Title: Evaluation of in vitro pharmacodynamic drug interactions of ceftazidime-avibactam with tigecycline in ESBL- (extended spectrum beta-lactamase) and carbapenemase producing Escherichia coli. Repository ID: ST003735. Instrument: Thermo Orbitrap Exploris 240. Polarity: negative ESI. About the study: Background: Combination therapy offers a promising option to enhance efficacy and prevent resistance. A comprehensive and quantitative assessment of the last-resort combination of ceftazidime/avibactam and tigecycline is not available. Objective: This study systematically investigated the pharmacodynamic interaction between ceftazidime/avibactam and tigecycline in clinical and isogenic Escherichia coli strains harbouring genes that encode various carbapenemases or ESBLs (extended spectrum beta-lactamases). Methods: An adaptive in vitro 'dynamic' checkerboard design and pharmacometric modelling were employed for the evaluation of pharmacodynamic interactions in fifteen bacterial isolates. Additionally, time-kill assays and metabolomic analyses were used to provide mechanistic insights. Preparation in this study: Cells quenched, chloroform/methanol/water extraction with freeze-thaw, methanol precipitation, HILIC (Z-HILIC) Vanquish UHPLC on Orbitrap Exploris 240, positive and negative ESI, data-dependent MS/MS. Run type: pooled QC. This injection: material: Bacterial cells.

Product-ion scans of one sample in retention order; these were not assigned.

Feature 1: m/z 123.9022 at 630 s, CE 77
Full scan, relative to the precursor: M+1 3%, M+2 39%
91.902|0.07 94.030|0.07 123.902|1.00

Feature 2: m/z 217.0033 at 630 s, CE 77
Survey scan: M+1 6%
52.893|0.03 59.014|1.00 158.978|0.03 174.993|0.32 217.004|0.09

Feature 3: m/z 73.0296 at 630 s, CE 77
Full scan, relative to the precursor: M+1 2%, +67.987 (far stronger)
41.888|0.05 73.030|1.00

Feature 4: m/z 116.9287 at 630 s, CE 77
41.411|0.03 50.676|0.03 73.030|0.05 93.310|0.04 99.926|0.37 116.929|1.00

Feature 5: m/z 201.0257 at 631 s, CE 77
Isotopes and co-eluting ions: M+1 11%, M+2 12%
45.891|0.03 50.720|0.03 59.014|1.00 98.448|0.03 157.036|0.06 188.615|0.03 201.026|0.07

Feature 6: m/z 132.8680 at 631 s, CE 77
65.972|0.03 91.526|0.04 94.249|0.04 132.868|1.00

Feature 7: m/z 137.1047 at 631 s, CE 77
76.970|0.09 127.145|0.09 137.105|1.00

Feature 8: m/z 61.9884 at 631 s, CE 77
45.994|0.07 61.988|1.00

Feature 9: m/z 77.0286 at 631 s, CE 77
44.540|0.18 46.377|0.16 49.436|0.16 59.809|0.15 61.922|0.18 77.029|1.00

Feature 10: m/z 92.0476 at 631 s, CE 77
40.837|0.20 46.099|0.18 47.418|0.18 49.378|0.17 58.250|0.18 64.162|0.19 65.015|0.40 66.270|0.21 92.048|1.00

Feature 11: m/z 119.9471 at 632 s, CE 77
61.989|1.00 98.126|0.08

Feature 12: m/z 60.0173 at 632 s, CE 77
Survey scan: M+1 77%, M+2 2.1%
60.017|1.00

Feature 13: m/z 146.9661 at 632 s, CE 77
45.994|0.05 61.988|1.00

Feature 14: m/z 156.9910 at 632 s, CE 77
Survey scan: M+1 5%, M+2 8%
59.014|1.00 125.049|0.04

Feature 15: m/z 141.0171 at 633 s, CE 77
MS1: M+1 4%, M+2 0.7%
59.014|1.00

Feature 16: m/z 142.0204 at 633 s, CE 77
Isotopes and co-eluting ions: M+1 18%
59.014|1.00 60.017|0.95 115.150|0.08 128.968|0.08

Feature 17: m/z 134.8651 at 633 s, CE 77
49.183|0.03 53.452|0.03 65.375|0.04 66.783|0.04 78.539|0.04 99.926|0.05 134.866|1.00

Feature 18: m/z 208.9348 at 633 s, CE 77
90.951|0.82 98.410|0.87 136.352|0.89 157.908|0.82 190.439|1.00

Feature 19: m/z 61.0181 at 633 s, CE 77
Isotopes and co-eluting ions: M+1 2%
61.018|1.00

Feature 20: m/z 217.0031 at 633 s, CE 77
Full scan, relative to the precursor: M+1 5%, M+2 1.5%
59.014|1.00 62.198|0.04 98.836|0.04 155.467|0.05 174.993|0.33

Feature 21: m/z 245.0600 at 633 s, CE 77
61.989|0.66 101.009|0.19 129.104|0.36 130.127|0.15 160.083|1.00 197.141|0.17

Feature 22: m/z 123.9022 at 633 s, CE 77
52.298|0.06 52.669|0.05 60.092|0.06 74.938|0.06 123.902|1.00

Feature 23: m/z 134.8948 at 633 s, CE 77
83.925|0.05 99.926|0.14 134.895|1.00

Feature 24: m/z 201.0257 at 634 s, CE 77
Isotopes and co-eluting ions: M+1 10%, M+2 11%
59.014|1.00 76.889|0.03 157.036|0.07 159.014|0.03 201.026|0.05

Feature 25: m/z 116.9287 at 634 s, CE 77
42.502|0.03 60.557|0.03 99.926|0.35 105.286|0.02 116.929|1.00

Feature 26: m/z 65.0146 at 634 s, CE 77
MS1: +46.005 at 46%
45.665|0.06 65.015|1.00

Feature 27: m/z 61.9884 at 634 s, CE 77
45.994|0.07 61.988|1.00

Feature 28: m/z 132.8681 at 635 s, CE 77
44.397|0.04 52.538|0.04 53.381|0.05 68.693|0.04 80.803|0.04 86.576|0.04 97.932|0.04 104.484|0.04 132.868|1.00

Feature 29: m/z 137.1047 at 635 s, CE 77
94.981|0.21 122.068|0.12 137.105|1.00

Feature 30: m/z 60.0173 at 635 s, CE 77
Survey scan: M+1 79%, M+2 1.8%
60.017|1.00

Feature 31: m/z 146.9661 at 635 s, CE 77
45.994|0.04 61.988|1.00

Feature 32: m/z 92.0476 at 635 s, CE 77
42.906|0.20 65.015|0.57 80.035|0.19 92.048|1.00

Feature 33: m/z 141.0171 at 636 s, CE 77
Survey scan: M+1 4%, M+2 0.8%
59.014|1.00

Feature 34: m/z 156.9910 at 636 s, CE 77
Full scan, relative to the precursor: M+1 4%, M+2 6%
41.393|0.05 59.014|1.00 77.643|0.05 79.476|0.05 90.272|0.05 121.378|0.07 122.686|0.05 124.009|0.05

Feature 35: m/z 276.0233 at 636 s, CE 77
116.072|0.28 168.994|1.00 171.009|0.94 185.025|0.47 197.000|0.35 229.015|0.43 231.032|0.27

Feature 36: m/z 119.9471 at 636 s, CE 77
61.988|1.00 62.117|0.08

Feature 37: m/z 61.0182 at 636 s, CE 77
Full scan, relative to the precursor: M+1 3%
61.018|1.00

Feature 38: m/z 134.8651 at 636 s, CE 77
85.136|0.03 99.926|0.12 117.643|0.03 134.866|1.00

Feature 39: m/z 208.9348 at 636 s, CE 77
47.709|0.78 55.276|0.74 93.555|0.74 94.368|0.77 204.271|1.00

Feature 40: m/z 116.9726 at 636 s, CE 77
73.030|0.13 99.926|1.00

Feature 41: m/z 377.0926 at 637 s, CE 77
196.999|1.00 354.892|0.69

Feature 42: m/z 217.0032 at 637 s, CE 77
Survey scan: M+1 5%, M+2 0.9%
58.690|0.04 59.014|1.00 89.502|0.05 133.530|0.04 165.256|0.05 174.993|0.34 217.003|0.07

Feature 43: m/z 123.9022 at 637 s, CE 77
42.791|0.06 51.718|0.06 54.202|0.06 66.056|0.06 67.280|0.06 74.692|0.05 75.934|0.06 84.164|0.06 123.902|1.00

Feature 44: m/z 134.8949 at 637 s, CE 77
42.029|0.05 99.926|0.13 134.895|1.00

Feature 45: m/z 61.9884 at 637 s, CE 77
45.994|0.07 61.988|1.00

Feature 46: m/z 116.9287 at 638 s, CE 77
58.567|0.03 84.538|0.03 99.926|0.40 107.020|0.03 116.929|1.00

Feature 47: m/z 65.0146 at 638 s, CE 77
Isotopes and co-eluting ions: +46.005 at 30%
62.820|0.06 65.015|1.00

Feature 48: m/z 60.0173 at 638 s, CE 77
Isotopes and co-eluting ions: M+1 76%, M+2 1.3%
60.017|1.00

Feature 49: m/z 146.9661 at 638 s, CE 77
45.994|0.04 61.988|1.00

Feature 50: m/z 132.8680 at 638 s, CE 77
59.897|0.03 117.133|0.03 125.861|0.04 132.868|1.00

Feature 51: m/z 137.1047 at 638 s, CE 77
94.981|0.13 137.105|1.00

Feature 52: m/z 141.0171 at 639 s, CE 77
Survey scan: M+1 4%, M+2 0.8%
59.014|1.00

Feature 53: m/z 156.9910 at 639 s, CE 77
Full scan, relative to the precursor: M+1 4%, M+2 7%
41.860|0.05 59.014|1.00 73.555|0.06 105.208|0.05

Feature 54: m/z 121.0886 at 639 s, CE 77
69.129|0.13 73.268|0.16 121.089|1.00

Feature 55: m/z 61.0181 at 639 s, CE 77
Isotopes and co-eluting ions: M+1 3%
61.018|1.00

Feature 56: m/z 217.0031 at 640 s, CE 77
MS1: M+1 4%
59.014|1.00 111.892|0.04 174.993|0.26 217.004|0.13

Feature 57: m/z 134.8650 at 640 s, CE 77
62.039|0.04 99.926|0.12 134.866|1.00

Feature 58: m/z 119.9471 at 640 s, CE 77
42.845|0.09 61.988|1.00

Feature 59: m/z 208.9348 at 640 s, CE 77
58.759|1.00 72.625|0.92 157.475|0.85 182.522|0.93

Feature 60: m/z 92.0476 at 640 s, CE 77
42.276|0.18 42.825|0.17 46.625|0.16 49.794|0.15 92.048|1.00
